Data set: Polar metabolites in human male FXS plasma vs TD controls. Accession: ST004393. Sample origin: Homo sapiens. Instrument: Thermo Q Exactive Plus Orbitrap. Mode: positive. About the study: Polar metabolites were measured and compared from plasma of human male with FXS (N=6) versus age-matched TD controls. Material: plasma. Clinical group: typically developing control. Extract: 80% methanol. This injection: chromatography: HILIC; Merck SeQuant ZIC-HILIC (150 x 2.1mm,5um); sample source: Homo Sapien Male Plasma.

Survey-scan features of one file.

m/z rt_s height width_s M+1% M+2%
959.326 924 1.6e5 71 - -
168.065 924 5.0e4 77 - -
139.106 926 5.1e4 29 - -
172.133 927 4.7e4 28 - -
144.102 927 4.6e4 17 - -
156.102 929 5.0e4 19 - -
184.108 929 4.4e4 17 - -
120.081 930 5.1e4 22 - -
120.091 930 4.3e4 9 - -
915.731 932 1.1e5 16 - -
909.045 932 7.2e4 14 - -
118.091 932 6.8e4 64 - -
237.163 932 5.4e4 32 - -
173.092 932 4.4e4 14 - -
154.097 932 4.4e4 12 - -
119.086 933 1.1e5 12 - -
915.627 933 7.1e4 14 - -
959.381 934 8.3e4 17 - -
204.086 934 4.8e4 39 - -
203.006 934 4.5e4 12 - -
250.176 934 4.4e4 16 - -
83.086 934 4.4e4 26 - -
966.716 936 9.8e4 22 - -
220.133 936 4.6e4 25 - -
966.662 937 1.1e5 38 - -
156.042 937 7.1e4 26 - -
869.949 937 6.6e4 12 - -
293.934 937 4.4e4 19 - -
91.095 937 4.2e4 33 - -
297.960 937 4.2e4 20 - -
159.076 939 5.4e4 29 - -
128.090 939 4.8e4 26 - -
156.991 939 4.6e4 13 - -
915.837 940 7.2e4 25 - -
124.044 940 5.5e4 22 - -
215.157 940 3.9e4 14 - -
959.548 942 1.4e5 17 - -
909.098 942 9.1e4 10 - -
95.086 942 4.0e4 28 - -
193.122 943 4.5e4 16 - -
966.552 945 1.3e5 19 - -
119.085 945 8.3e4 9 - -
133.101 945 4.8e4 9 - -
148.116 945 4.5e4 19 - -
966.441 946 8.6e4 12 - -
966.606 949 9.7e4 7 - -
952.266 949 6.4e4 13 - -
122.006 949 5.1e4 32 - -
192.138 949 4.8e4 16 - -
239.160 949 4.5e4 20 - -
966.382 952 9.1e4 14 - -
270.109 952 5.0e4 9 - -
136.076 952 3.7e4 10 - -
198.123 953 4.7e4 33 - -
959.327 955 1.2e5 9 - -
74.099 955 6.8e4 14 - -
163.086 955 4.9e4 23 - -
91.029 958 6.2e4 17 - -
180.102 958 4.2e4 14 - -
119.085 959 1.0e5 16 - -
123.051 959 4.4e4 28 - -
239.106 961 1.4e5 12 - -
101.060 961 4.9e4 20 - -
120.081 961 4.3e4 22 - -
909.046 961 4.2e4 10 - -
83.050 961 4.0e4 19 - -
166.064 962 4.4e4 9 - -
168.138 962 4.2e4 10 - -
126.066 962 4.1e4 12 - -
91.095 962 4.0e4 17 - -
966.383 963 1.5e5 9 - -
79.042 963 5.3e4 13 - -
167.118 963 5.3e4 28 - -
966.719 965 6.8e4 9 - -
144.102 965 4.8e4 17 - -
136.097 965 4.3e4 28 - -
126.103 966 3.0e5 55 - -
133.079 966 5.5e4 55 - -
142.106 966 4.8e4 35 - -
180.138 966 4.4e4 12 - -
170.081 966 4.3e4 25 - -
250.051 968 5.8e4 26 - -
233.914 968 5.7e4 13 - -
193.122 968 4.5e4 20 - -
119.085 969 9.8e4 9 - -
222.116 969 6.5e4 80 - -
133.101 969 5.2e4 14 - -
352.921 971 6.3e4 28 - -
103.956 971 5.4e4 41 - -
239.160 971 5.0e4 20 - -
83.086 971 3.9e4 12 - -
150.112 972 5.0e4 13 - -
127.050 974 5.7e4 9 - -
97.084 974 3.8e4 13 - -
180.102 975 4.0e4 12 - -
156.102 975 4.0e4 22 - -
167.118 975 3.8e4 6 - -
915.524 976 9.8e4 14 - -
163.086 976 4.4e4 10 - -
103.087 979 4.0e4 9 - -
126.103 982 3.0e5 12 - -
96.064 982 5.2e4 35 - -
172.169 982 4.2e4 12 - -
